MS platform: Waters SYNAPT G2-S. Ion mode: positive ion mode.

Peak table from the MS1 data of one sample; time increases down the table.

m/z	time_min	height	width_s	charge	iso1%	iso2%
1054.279	7.70	5.1e2	2	-	-	-
334.334	7.70	3.9e2	3	-	-	-
133.029	7.71	4.5e2	2	-	-	-
486.489	7.73	3.7e2	3	-	-	-
214.250	7.73	3.9e2	3	-	-	-
612.170	7.74	3.6e2	12	-	-	-
874.255	7.75	6.3e2	2	-	-	-
948.264	7.77	5.7e2	8	-	-	-
182.187	7.77	6.5e2	12	-	-	-
411.102	7.77	6.1e2	3	-	-	-
1023.290	7.77	4.1e2	5	-	-	-
981.256	7.77	7.7e2	2	1	91	-
115.019	7.77	7.4e2	3	-	-	-
396.131	7.77	4.0e2	6	-	-	-
349.106	7.79	5.2e2	16	1	23	-
515.527	7.80	4.0e2	3	-	-	-
361.088	7.80	3.7e2	4	-	-	-
761.203	7.81	7.2e2	4	-	-	-
215.089	7.81	8.2e2	2	-	-	-
1023.279	7.81	4.2e2	11	-	-	-
801.229	7.81	3.7e2	2	-	-	-
1095.302	7.81	3.6e2	6	1	87	-
950.261	7.82	3.8e2	5	-	-	-
514.527	7.83	7.8e2	2	-	-	-
947.264	7.83	5.9e2	9	1	65	64
835.214	7.83	4.6e2	1	1	63	-
313.033	7.84	4.8e2	3	-	-	-
396.128	7.84	3.9e2	1	-	-	-
250.075	7.84	3.6e2	2	-	-	-
334.331	7.85	6.7e2	7	-	-	-
983.252	7.85	4.8e2	3	1	43	-
232.096	7.86	7.0e2	4	-	-	-
1056.270	7.86	4.1e2	5	1	61	-
536.150	7.86	5.1e2	2	-	-	-
269.112	7.86	3.7e2	1	-	-	-
981.257	7.87	6.8e2	11	-	-	-
909.246	7.87	3.7e2	5	-	-	-
908.230	7.90	6.3e2	4	-	-	-
621.318	7.90	6.3e2	20	-	-	-
835.221	7.91	5.8e2	10	-	-	-
349.104	7.92	4.3e2	4	-	-	-
875.251	7.92	4.9e2	4	-	-	-
103.020	7.92	4.8e2	2	-	-	-
949.266	7.94	5.5e2	4	-	-	-
875.241	7.94	3.6e2	8	-	-	-
761.197	7.95	5.8e2	4	-	-	-
1054.273	7.95	4.6e2	11	-	-	-
459.466	7.95	4.2e2	7	-	-	-
214.248	7.95	4.0e2	7	-	-	-
873.247	7.97	6.4e2	23	-	-	-
981.264	7.97	5.4e2	5	-	-	-
982.251	7.97	5.3e2	9	1	94	-
910.238	7.99	3.7e2	3	-	-	-
129.035	8.00	7.2e2	4	-	-	-
908.246	8.00	4.5e2	3	-	-	-
104.998	8.00	4.2e2	3	-	-	-
113.003	8.00	5.5e2	12	-	-	-
980.256	8.01	6.5e2	5	-	-	-
354.161	8.01	6.1e2	10	-	-	-
621.326	8.01	5.3e2	2	-	-	-
947.252	8.01	4.3e2	3	-	-	-
161.041	8.02	8.0e2	13	-	-	-
1055.267	8.02	4.4e2	4	-	-	-
947.263	8.03	7.6e2	1	-	-	-
514.525	8.03	7.5e2	2	-	-	-
336.089	8.03	5.2e2	3	-	-	-
240.264	8.03	4.2e2	8	-	-	-
515.524	8.04	4.4e2	1	-	-	-
221.083	8.04	6.5e2	5	-	-	-
1021.285	8.04	4.8e2	5	-	-	-
349.103	8.05	5.0e2	2	-	-	-
237.051	8.05	3.8e2	4	-	-	-
908.225	8.05	5.2e2	1	-	-	-
948.259	8.05	4.5e2	3	-	-	-
514.523	8.06	8.0e2	11	-	-	-
119.014	8.06	6.4e2	7	-	-	-
113.003	8.06	6.3e2	7	-	-	-
284.325	8.06	5.1e2	3	-	-	-
874.249	8.06	4.8e2	9	-	-	-
163.039	8.06	4.4e2	6	-	-	-
982.258	8.06	5.3e2	11	-	-	-
909.233	8.06	4.4e2	2	-	-	-
981.265	8.06	4.1e2	2	-	-	-
427.073	8.06	4.9e2	6	-	-	-
983.247	8.08	5.0e2	1	-	-	-
269.110	8.08	4.1e2	6	-	-	-
908.236	8.09	7.8e2	22	-	-	-
234.099	8.09	4.1e2	5	-	-	-
161.047	8.09	3.8e2	4	-	-	-
237.054	8.10	6.4e2	24	-	-	-
980.252	8.13	6.0e2	5	-	-	-
515.528	8.14	4.5e2	3	-	-	-
1022.280	8.15	4.5e2	5	1	96	60
981.260	8.15	5.3e2	1	-	-	-
439.137	8.15	4.1e2	1	-	-	-
234.102	8.15	3.8e2	9	-	-	-
458.461	8.16	7.9e2	6	-	-	-
761.210	8.16	3.8e2	4	-	-	-
536.151	8.16	3.8e2	3	-	-	-
139.999	8.16	3.6e2	7	-	-	-
337.088	8.18	6.1e2	2	-	-	-
835.220	8.18	5.8e2	13	-	-	-
687.183	8.18	4.3e2	2	-	-	-
907.246	8.18	6.4e2	4	-	-	-
687.188	8.18	5.1e2	6	-	-	-
298.172	8.18	4.0e2	2	-	-	-
514.520	8.18	7.3e2	3	-	-	-
486.491	8.18	5.3e2	4	-	-	-
427.068	8.18	4.9e2	3	-	-	-
1055.269	8.18	4.6e2	2	-	-	-
983.258	8.19	4.0e2	8	-	-	-
949.263	8.20	5.2e2	5	-	-	-
906.229	8.20	6.2e2	2	-	-	-
221.079	8.20	5.9e2	8	-	-	-
875.246	8.20	5.4e2	2	1	44	-
980.255	8.20	5.1e2	6	-	-	-
337.088	8.20	4.5e2	3	-	-	-
215.088	8.20	3.9e2	2	-	-	-
760.210	8.21	7.4e2	2	-	-	-
486.494	8.22	3.7e2	5	-	-	-
514.523	8.23	8.4e2	14	-	-	-
163.040	8.23	5.0e2	4	-	-	-
279.131	8.23	6.6e2	17	-	-	-
427.075	8.23	4.5e2	3	-	-	-
336.088	8.24	6.4e2	3	-	-	-
832.211	8.24	4.8e2	2	-	-	-
1022.272	8.25	3.6e2	4	-	-	-
909.237	8.25	5.2e2	10	-	-	-
980.259	8.25	4.6e2	2	-	-	-
875.246	8.26	4.4e2	12	-	-	-
1021.282	8.28	3.8e2	7	-	-	-
908.247	8.28	4.9e2	2	-	-	-
250.074	8.28	4.2e2	9	-	-	-
875.240	8.28	3.7e2	2	1	45	-
103.019	8.29	6.6e2	11	-	-	-
761.202	8.29	6.0e2	5	-	-	-
799.230	8.29	4.1e2	4	-	-	-
337.090	8.29	3.9e2	5	-	-	-
907.227	8.29	4.2e2	4	-	-	-
459.461	8.29	4.0e2	4	-	-	-
364.180	8.29	3.7e2	2	-	-	-
182.186	8.31	4.6e2	6	-	-	-
297.141	8.32	7.8e2	5	-	-	-
395.129	8.32	5.2e2	9	-	-	-
218.081	8.32	8.9e2	3	-	-	-
262.056	8.32	4.1e2	4	-	-	-
980.255	8.33	7.5e2	8	-	-	-
536.150	8.33	3.7e2	2	-	-	-
252.030	8.33	3.6e2	6	-	-	-
873.247	8.36	6.9e2	8	-	-	-
234.100	8.36	5.1e2	3	-	-	-
237.055	8.36	5.0e2	3	-	-	-
949.271	8.36	4.4e2	3	-	-	-
364.183	8.36	4.1e2	3	-	-	-
337.086	8.39	3.9e2	4	-	-	-
982.252	8.39	5.1e2	6	1	46	-
104.998	8.39	4.7e2	5	-	-	-
688.181	8.39	3.6e2	1	-	-	-
685.178	8.40	5.9e2	3	-	-	-
253.027	8.40	4.8e2	2	-	-	-
515.526	8.40	4.1e2	6	-	-	-
265.046	8.41	4.3e2	5	-	-	-
237.054	8.42	7.8e2	2	-	-	-
1021.279	8.42	4.2e2	3	-	-	-
250.076	8.42	4.0e2	3	-	-	-
611.174	8.43	4.9e2	1	-	-	-
324.188	8.43	4.3e2	2	-	-	-
982.256	8.44	4.2e2	2	-	-	-
115.019	8.45	8.3e2	14	-	-	-
183.063	8.45	7.1e2	10	-	-	-
536.153	8.45	3.8e2	5	-	-	-
1022.286	8.45	3.8e2	2	-	-	-
909.231	8.45	4.2e2	2	-	-	-
455.107	8.46	6.5e2	2	-	-	-
486.491	8.46	4.2e2	1	-	-	-
237.057	8.46	4.2e2	2	-	-	-
104.998	8.46	5.2e2	3	-	-	-
158.993	8.48	4.1e2	2	-	-	-
611.177	8.48	4.0e2	2	-	-	-
835.218	8.49	5.4e2	2	-	-	-
262.057	8.49	3.6e2	1	-	-	-
981.247	8.49	3.6e2	2	-	-	-
595.304	8.50	6.4e2	11	-	-	-
874.247	8.50	6.7e2	13	-	-	-
909.235	8.51	4.3e2	6	1	58	-
981.254	8.51	5.8e2	30	-	-	-
161.049	8.51	4.4e2	1	-	-	-
906.246	8.52	7.2e2	2	-	-	-
281.147	8.52	3.6e2	5	-	-	-
611.168	8.52	5.4e2	2	1	44	-
908.237	8.55	7.2e2	17	-	-	-
251.018	8.56	4.8e2	5	-	-	-
686.177	8.58	4.9e2	6	-	-	-
217.045	8.58	3.8e2	3	-	-	-
687.186	8.60	4.8e2	5	-	-	-
447.120	8.60	3.7e2	11	-	-	-
760.212	8.61	5.6e2	4	-	-	-
427.075	8.61	5.1e2	2	-	-	-
949.261	8.61	4.9e2	10	-	-	-
982.256	8.61	4.7e2	13	-	-	-
